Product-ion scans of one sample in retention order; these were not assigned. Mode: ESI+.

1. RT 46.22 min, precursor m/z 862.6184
120.966 17
125.133 6
146.982 7
184.072 72
207.997 100
210.009 7
235.017 7
235.043 7
267.129 5
461.285 6
518.490 7
619.475 10
655.559 20
677.545 22
679.504 8
713.057 5
775.520 9

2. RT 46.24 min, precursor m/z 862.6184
520.601 41
538.525 12
655.584 4
677.628 17
775.662 5
802.646 4
803.693 4
844.677 100
845.641 3

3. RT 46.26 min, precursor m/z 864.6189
184.106 6
520.465 8
521.544 19
522.611 15
539.640 4
540.566 11
623.481 4
678.678 3
679.638 57
779.608 63
783.713 4
790.597 5
801.895 6
804.629 8
805.706 9
806.572 9
820.892 4
839.984 3
846.658 100
847.388 6

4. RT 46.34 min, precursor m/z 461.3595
83.054 4
85.070 21
99.066 24
113.110 6
141.045 58
148.941 15
155.084 48
289.081 100
303.078 72
307.175 28
321.166 29
443.373 13

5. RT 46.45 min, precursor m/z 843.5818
123.092 9
147.186 4
163.048 3
184.072 100
185.076 10
186.078 7
188.104 3
193.036 55
198.973 43
207.052 10
219.052 9
221.067 98
261.276 4
291.366 3
338.697 3
480.002 4
650.441 4
798.007 4
825.544 7

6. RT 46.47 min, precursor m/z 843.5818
184.083 13
199.062 8
221.011 17
323.866 7
474.481 6
483.543 6
518.469 8
519.525 7
541.491 6
559.632 6
583.652 44
651.661 45
656.798 15
657.702 13
658.704 100
745.845 6
778.708 7
783.609 8
784.538 15
785.667 11
807.712 9
825.684 73

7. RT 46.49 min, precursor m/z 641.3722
195.006 100
311.257 14
341.241 11
355.411 72
409.381 7
455.502 8
456.477 12
467.227 11
560.616 13
567.309 7
577.636 16
578.641 27
581.648 17
582.662 16
583.574 17
595.596 9
596.546 34
605.563 10
607.576 8
622.858 15
623.548 32
624.636 14

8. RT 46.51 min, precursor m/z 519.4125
195.033 7
255.168 5
281.130 6
313.268 5
327.207 6
400.233 5
417.159 5
435.397 5
456.236 14
459.417 8
460.349 9
461.316 10
463.400 5
473.421 14
474.386 57
475.331 8
477.206 6
483.671 7
484.338 6
501.504 100
502.404 28
503.179 21

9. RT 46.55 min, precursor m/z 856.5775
184.039 100
671.558 69
769.570 76
796.516 3
797.638 4
798.636 4
838.624 7

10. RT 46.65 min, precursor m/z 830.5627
183.987 100
446.362 3
645.599 11
646.552 14
647.685 7
769.533 8
770.549 94
771.545 40
772.552 3
812.063 3
812.715 9

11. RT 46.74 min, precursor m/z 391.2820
113.073 30
148.960 86
166.940 16
261.068 23
279.079 100
373.362 7

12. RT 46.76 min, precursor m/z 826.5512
184.068 24
524.463 3
627.578 100
640.601 4
641.698 51
643.497 8
654.808 5
685.636 7
725.594 9
739.589 6
741.531 11
745.736 4
766.788 4
767.498 43
768.536 21
807.841 6
808.679 61
809.547 5

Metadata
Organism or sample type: Mus musculus
Mass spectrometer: LTQ Orbitrap Velos Pro
Preparation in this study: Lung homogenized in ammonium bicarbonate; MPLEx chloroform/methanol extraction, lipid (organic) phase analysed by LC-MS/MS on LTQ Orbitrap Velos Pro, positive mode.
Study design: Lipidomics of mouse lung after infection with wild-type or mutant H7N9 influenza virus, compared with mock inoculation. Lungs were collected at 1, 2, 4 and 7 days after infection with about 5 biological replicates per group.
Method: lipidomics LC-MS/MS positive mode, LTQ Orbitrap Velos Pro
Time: 4 days
Material: lung
Dataset: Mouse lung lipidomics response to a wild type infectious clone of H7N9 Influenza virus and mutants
